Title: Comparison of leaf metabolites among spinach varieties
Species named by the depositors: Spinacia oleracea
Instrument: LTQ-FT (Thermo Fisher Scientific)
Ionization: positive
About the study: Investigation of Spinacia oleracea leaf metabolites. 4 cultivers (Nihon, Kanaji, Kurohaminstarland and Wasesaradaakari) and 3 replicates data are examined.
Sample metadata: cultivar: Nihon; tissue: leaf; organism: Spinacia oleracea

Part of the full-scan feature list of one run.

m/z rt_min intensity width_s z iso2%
488.271 43.07 7.9e4 121 1 -
235.180 43.17 2.6e5 46 - -
654.510 43.23 5.3e4 97 1 -
613.483 43.27 8.4e5 101 1 -
775.536 43.40 4.2e5 99 1 14
937.590 43.40 3.6e5 90 1 19
761.589 43.43 5.1e5 91 1 -
760.554 43.43 1.3e5 89 - -
760.600 43.43 9.6e4 38 - -
615.489 43.43 6.2e4 97 - -
613.465 43.43 5.7e4 85 - -
954.617 43.53 6.6e5 117 1 17
376.038 43.53 4.7e5 221 1 96
496.340 43.53 1.9e5 12 1 -
786.602 43.53 1.8e5 85 - -
380.032 43.53 1.2e5 64 - -
954.594 43.53 1.0e5 36 - -
1118.723 43.63 8.7e4 113 - -
760.586 43.70 1.2e6 95 - -
235.180 43.80 2.0e5 12 - -
730.538 43.80 8.2e4 133 1 15
760.570 43.80 6.5e4 16 1 17
1119.727 43.80 5.4e4 133 - -
780.554 43.83 2.9e5 166 1 -
380.032 43.83 9.9e4 23 - -
378.035 43.96 3.2e5 96 - -
235.180 43.99 1.9e5 17 1 -
760.600 44.06 5.5e4 39 - -
380.032 44.35 8.2e4 8 - -
380.032 44.48 7.6e4 10 - -
235.180 44.51 2.2e5 78 - -
377.041 45.55 5.3e4 34 - -
378.035 45.58 2.5e5 18 1 -
235.180 45.70 1.9e5 28 1 -
378.035 45.92 2.4e5 39 - -
376.038 46.10 3.0e5 9 1 -
235.180 46.44 2.0e5 53 1 -
378.035 46.74 2.3e5 24 - -
601.425 46.81 3.8e5 40 1 10
235.181 46.87 1.3e5 11 - -
